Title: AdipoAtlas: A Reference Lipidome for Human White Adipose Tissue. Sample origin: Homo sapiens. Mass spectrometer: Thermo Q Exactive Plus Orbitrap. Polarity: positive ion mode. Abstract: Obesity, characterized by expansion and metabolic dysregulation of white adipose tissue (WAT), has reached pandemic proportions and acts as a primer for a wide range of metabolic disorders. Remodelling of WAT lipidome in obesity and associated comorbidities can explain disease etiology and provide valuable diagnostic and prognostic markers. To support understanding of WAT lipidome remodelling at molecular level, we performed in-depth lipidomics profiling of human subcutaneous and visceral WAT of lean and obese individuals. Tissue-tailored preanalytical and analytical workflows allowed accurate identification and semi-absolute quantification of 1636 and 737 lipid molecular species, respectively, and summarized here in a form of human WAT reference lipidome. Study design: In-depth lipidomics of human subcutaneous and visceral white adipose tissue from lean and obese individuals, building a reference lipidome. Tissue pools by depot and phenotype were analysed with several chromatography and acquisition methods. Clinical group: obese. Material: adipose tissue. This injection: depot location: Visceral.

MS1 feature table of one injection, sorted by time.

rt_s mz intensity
338 284.331 1.1e6
339 733.983 6.8e5
339 711.469 8.9e5
340 689.455 9.9e5
341 667.944 6.9e5
341 711.970 7.5e5
344 102.092 2.9e6
344 689.957 6.8e5
344 326.378 4.0e6
344 228.232 1.5e6
344 667.442 9.8e5
345 214.084 8.2e5
345 645.429 7.7e5
346 220.935 8.9e5
346 623.416 6.8e5
347 311.294 9.4e5
347 399.358 6.5e5
349 299.350 8.9e5
350 214.084 8.1e5
350 118.065 2.2e6
352 298.347 4.5e6
352 546.356 8.6e5
355 118.065 2.1e6
359 103.956 1.3e6
359 422.311 6.6e5
360 526.432 7.5e5
361 289.253 1.9e6
361 214.084 9.8e5
361 214.085 7.4e5
361 159.011 6.6e5
362 404.364 1.9e6
362 482.405 1.0e6
363 438.379 1.4e6
363 329.245 9.9e5
363 400.342 4.4e6
364 214.095 8.8e5
364 228.232 1.6e6
365 220.935 7.7e5
365 141.000 3.1e6
367 214.085 8.3e5
367 562.326 6.8e5
368 402.358 1.5e6
369 556.442 7.4e5
369 214.084 8.7e5
369 159.030 7.3e5
371 394.353 1.7e6
371 518.300 6.6e5
371 118.065 2.3e6
372 275.258 8.3e5
372 523.359 7.0e5
373 512.416 1.3e6
373 372.347 1.1e6
373 273.221 1.1e6
373 184.073 6.7e5
374 333.300 9.9e5
374 468.390 1.9e6
376 118.065 2.1e6
376 214.085 7.8e5
377 519.325 1.7e6
377 586.309 9.9e5
377 534.296 8.1e5
377 114.092 1.2e6
378 289.274 2.3e6
378 548.372 6.6e5
379 330.300 4.3e6
379 352.282 3.7e6
379 424.363 3.0e6
379 427.361 1.8e6
379 114.092 1.2e6
379 526.359 1.1e6
381 504.345 1.3e6
382 380.337 3.7e6
382 366.261 6.8e5
383 102.092 3.5e6
383 363.310 1.2e6
383 303.232 8.9e5
384 482.332 1.4e6
385 118.065 2.1e6
386 319.284 2.8e6
386 460.319 1.5e6
386 336.326 1.4e6
386 376.319 8.6e5
386 325.235 9.2e5
387 336.311 4.7e6
387 379.238 1.3e6
389 292.284 4.0e6
389 118.065 2.3e6
389 438.306 8.4e5
389 214.084 9.4e5
391 439.303 8.9e5
392 531.406 2.6e6
392 214.095 8.8e5
392 462.335 8.6e5
392 327.253 8.1e5
393 214.084 8.6e5
393 121.966 6.7e5
393 199.189 1.7e6
393 367.245 1.4e6
393 619.369 1.2e6
393 440.322 9.2e5
394 100.076 6.1e6
394 528.393 3.8e6
394 567.355 1.1e6
394 358.295 1.1e6
394 545.341 7.1e5
395 350.326 2.3e6
396 544.337 2.5e6
396 118.065 2.2e6
396 531.274 1.8e6
396 149.023 1.4e6
397 548.301 1.4e6
397 523.359 4.1e6
398 306.300 1.7e6
401 366.264 1.8e6
401 487.353 1.1e6
401 102.092 2.7e6
401 352.321 1.5e6
401 371.219 1.1e6
401 374.303 7.0e5
402 349.237 3.0e6
402 287.237 2.9e6
402 214.084 8.3e5
402 480.309 7.2e5
403 324.290 2.0e6
403 214.095 7.8e5
403 364.282 2.5e6
403 730.531 7.7e5
404 118.065 2.3e6
405 280.263 5.0e6
405 425.266 6.7e5
407 351.251 1.0e6
407 214.085 8.8e5
408 100.076 6.0e6
408 686.505 8.8e5
411 255.232 1.0e6
411 642.479 9.0e5
413 214.095 8.6e5
414 598.453 1.1e6
415 171.138 3.5e6
417 102.092 2.9e6
417 403.306 1.5e6
417 554.427 1.3e6
417 125.986 1.3e6
417 425.287 7.3e5
417 114.092 1.2e6
418 118.065 2.2e6
419 214.084 1.1e6
419 141.000 3.3e6
419 214.084 9.7e5
420 510.400 1.6e6
422 481.348 1.1e6
422 285.221 8.9e5
422 401.266 6.8e5
425 480.345 4.0e6
425 149.023 1.5e6
425 466.374 2.1e6
426 380.277 1.1e6
426 340.285 8.1e5
427 214.095 8.4e5
428 149.023 1.5e6
429 422.348 2.8e6
429 438.298 9.9e5
430 440.410 3.1e6
432 401.341 7.4e5
433 214.084 8.1e5
434 378.321 2.7e6
434 361.295 7.2e5
435 102.092 2.6e6
438 482.361 1.5e6
438 104.107 1.5e6
438 485.360 1.3e6
438 427.357 1.0e6
438 506.361 8.3e5
438 255.232 7.9e5
439 377.266 3.0e6
439 214.084 8.8e5
439 270.279 1.7e6
439 339.251 1.4e6
439 317.269 1.4e6
439 334.295 8.1e5
439 393.240 6.8e5
442 400.306 1.1e6
442 228.196 6.7e5
443 118.065 2.3e6
444 679.418 5.3e6
444 674.463 4.1e6
444 695.392 4.0e6
444 466.426 8.5e5
446 214.084 9.3e5
450 508.376 8.4e5
450 214.085 9.1e5
451 220.935 9.2e5
452 322.272 1.1e6
452 403.281 7.5e5
452 289.274 7.4e5
453 141.000 3.3e6
453 306.300 6.9e5
453 300.290 2.9e6
455 214.095 9.3e5
456 269.226 2.5e6
